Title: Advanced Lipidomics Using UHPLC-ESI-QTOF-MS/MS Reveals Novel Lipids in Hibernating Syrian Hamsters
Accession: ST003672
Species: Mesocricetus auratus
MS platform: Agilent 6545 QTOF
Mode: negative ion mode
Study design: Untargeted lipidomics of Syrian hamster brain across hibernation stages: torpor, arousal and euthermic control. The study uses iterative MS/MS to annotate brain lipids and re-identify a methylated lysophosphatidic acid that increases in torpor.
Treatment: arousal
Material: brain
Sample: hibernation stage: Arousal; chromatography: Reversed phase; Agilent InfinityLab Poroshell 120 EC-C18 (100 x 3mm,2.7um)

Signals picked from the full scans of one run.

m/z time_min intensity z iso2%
511.016 11.72 4.0e3 - -
593.019 11.72 2.7e3 - -
644.538 11.72 2.6e3 - -
312.298 11.72 1.7e3 - -
102.931 11.72 1.3e3 - -
1028.578 11.72 1.2e3 - -
518.384 11.72 1.2e3 - -
110.991 11.72 1.1e3 - -
520.352 11.72 1.0e3 - -
418.326 11.72 7.9e2 - -
974.657 11.73 5.7e3 1 22
836.657 11.73 5.0e3 1 -
305.022 11.73 4.8e3 - -
469.027 11.73 4.3e3 - -
441.262 11.73 4.2e3 1 88
608.561 11.73 3.7e3 1 26
582.368 11.73 3.6e3 1 -
671.556 11.73 3.5e3 1 -
347.010 11.73 3.4e3 - -
659.480 11.73 3.4e3 1 40
668.583 11.73 3.1e3 1 -
411.347 11.73 2.4e3 1 -
487.254 11.73 1.8e3 - -
447.270 11.73 1.8e3 - -
878.586 11.73 1.8e3 - -
924.673 11.73 1.7e3 - -
1057.660 11.73 1.7e3 - -
789.625 11.73 1.6e3 - -
555.348 11.73 1.5e3 - -
102.974 11.73 1.4e3 - -
407.186 11.73 1.2e3 - -
722.553 11.73 1.2e3 - -
630.548 11.73 1.2e3 - -
868.001 11.73 1.1e3 - -
551.025 11.73 1.1e3 - -
799.012 11.73 9.6e2 - -
501.242 11.73 9.2e2 - -
796.584 11.74 5.6e3 1 -
455.278 11.74 4.7e3 1 47
425.362 11.74 4.4e3 - -
968.596 11.74 3.3e3 1 -
633.364 11.74 1.6e3 - -
419.238 11.74 1.5e3 - -
1050.599 11.74 1.5e3 1 -
665.534 11.74 1.4e3 - -
445.256 11.74 1.3e3 - -
715.550 11.74 1.3e3 - -
757.584 11.74 1.2e3 - -
441.033 11.74 1.1e3 - -
1132.600 11.74 9.2e2 - -
557.345 11.74 9.1e2 - -
232.170 11.74 9.1e2 - -
793.560 11.75 5.7e3 1 -
871.576 11.75 2.2e3 1 -
899.605 11.75 1.2e3 - -
916.566 11.75 1.1e3 - -
960.586 11.75 8.2e2 - -
828.654 11.76 3.0e3 1 -
766.574 11.76 2.3e3 1 -
183.004 11.76 1.2e3 - -
801.662 11.76 1.1e3 - -
366.269 11.76 1.1e3 - -
185.081 11.76 1.0e3 - -
101.060 11.76 1.0e3 - -
527.307 11.76 9.2e2 - -
857.649 11.77 5.1e3 - -
836.535 11.77 3.3e3 1 -
794.650 11.77 3.2e3 1 -
650.302 11.77 3.1e3 - -
887.697 11.77 2.6e3 - -
863.657 11.77 2.3e3 - -
1188.589 11.77 2.1e3 1 -
936.674 11.77 2.0e3 - -
732.305 11.77 1.9e3 - -
119.923 11.77 1.7e3 - -
918.537 11.77 1.7e3 1 -
833.633 11.77 1.5e3 - -
945.557 11.77 1.3e3 - -
958.565 11.77 1.1e3 - -
925.626 11.77 9.4e2 - -
171.138 11.77 8.3e2 - -
830.627 11.77 5.6e3 - -
685.496 11.77 5.4e3 1 43
1106.587 11.77 5.4e3 1 23
904.654 11.77 5.1e3 1 -
521.274 11.77 4.5e3 1 -
863.554 11.77 2.8e3 - -
889.678 11.77 1.8e3 - -
700.482 11.77 1.5e3 - -
568.298 11.77 1.3e3 - -
628.320 11.77 1.2e3 - -
876.558 11.77 1.2e3 - -
897.591 11.77 1.1e3 - -
1230.576 11.77 1.1e3 - -
157.122 11.77 1.0e3 - -
945.589 11.77 9.8e2 - -
1000.539 11.77 9.3e2 - -
759.499 11.77 9.3e2 - -
526.988 11.77 8.4e2 - -
808.591 11.77 7.8e2 - -
802.574 11.78 3.7e3 1 -
565.438 11.78 2.2e3 1 -
710.322 11.78 1.3e3 - -
205.159 11.78 9.8e2 - -
412.278 11.78 9.5e2 - -
868.685 11.79 4.6e3 1 -
784.547 11.79 3.1e3 1 -
970.718 11.79 3.1e3 1 -
808.666 11.79 1.4e3 - -
807.603 11.79 1.2e3 - -
884.579 11.79 1.1e3 - -
667.562 11.80 2.5e3 - -
142.019 11.80 1.7e3 - -
116.972 11.80 1.5e3 - -
866.555 11.80 1.4e3 - -
440.381 11.80 1.1e3 - -
983.995 11.80 9.6e2 - -
556.351 11.80 8.3e2 - -
928.670 11.81 5.9e3 1 -
690.602 11.81 5.5e3 1 -
165.040 11.81 5.4e3 - -
869.636 11.81 5.3e3 - -
705.507 11.81 3.7e3 - -
411.277 11.81 3.4e3 - -
922.662 11.81 3.0e3 1 -
297.046 11.81 2.8e3 - -
314.078 11.81 2.6e3 - -
1056.570 11.81 2.6e3 - -
1010.672 11.81 2.4e3 - -
325.310 11.81 2.3e3 - -
149.009 11.81 2.3e3 - -
327.233 11.81 1.1e3 - -
213.058 11.82 6.2e3 - -
872.679 11.82 6.1e3 - -
848.638 11.82 6.0e3 - -
974.568 11.82 5.3e3 1 -
875.657 11.82 4.9e3 1 -
856.641 11.82 3.9e3 - -
900.639 11.82 3.4e3 1 -
954.686 11.82 2.1e3 - -
813.538 11.82 2.0e3 - -
602.343 11.82 1.0e3 - -
411.383 11.82 1.0e3 - -
439.378 11.82 3.3e3 - -
699.478 11.82 2.7e3 - -
499.274 11.82 2.1e3 - -
309.221 11.82 1.5e3 - -
426.366 11.82 1.5e3 - -
722.636 11.82 1.2e3 - -
758.573 11.82 8.6e2 - -
706.573 11.82 8.0e2 - -
963.655 11.83 2.9e3 - -
943.644 11.83 2.3e3 - -
807.626 11.83 1.2e3 - -
881.573 11.83 1.1e3 - -
789.615 11.83 1.0e3 - -
784.585 11.83 9.7e2 - -
639.483 11.83 9.0e2 - -
910.676 11.84 5.8e3 1 -
1150.852 11.84 4.9e3 1 34
934.665 11.84 4.0e3 1 -
898.675 11.84 3.9e3 1 31
1130.884 11.84 3.5e3 1 -
1110.821 11.84 3.3e3 1 -
1090.850 11.84 3.3e3 1 -
956.702 11.84 2.4e3 - -
982.656 11.84 2.0e3 1 -
878.575 11.84 1.7e3 1 -
923.685 11.84 1.4e3 - -
944.698 11.84 1.4e3 - -
840.599 11.84 1.2e3 - -
839.627 11.84 1.2e3 - -
1578.224 11.84 1.1e3 - -
383.173 11.84 1.1e3 - -
902.655 11.84 1.0e3 - -
924.690 11.85 5.2e3 1 -
1102.853 11.85 5.1e3 1 -
1080.901 11.85 4.9e3 1 -
1116.868 11.85 4.4e3 1 54
731.573 11.85 4.2e3 - -
1076.836 11.85 4.1e3 1 31
1646.296 11.85 3.9e3 1 59
1136.837 11.85 3.8e3 1 100
1124.836 11.85 3.5e3 1 31
1164.869 11.85 3.4e3 1 40
1054.885 11.85 3.3e3 1 -
870.662 11.85 3.0e3 - -
930.685 11.85 2.4e3 1 -
1672.311 11.85 2.3e3 1 63
1636.231 11.85 2.1e3 1 -
916.669 11.85 2.0e3 - -
1103.731 11.85 1.9e3 1 -
1662.248 11.85 1.8e3 1 -
952.723 11.85 1.6e3 1 -
1620.280 11.85 1.6e3 1 -
1122.821 11.85 1.6e3 - -
1144.898 11.85 1.5e3 - -
1510.156 11.85 1.4e3 1 -
1604.240 11.85 1.4e3 1 -
921.649 11.85 1.2e3 - -
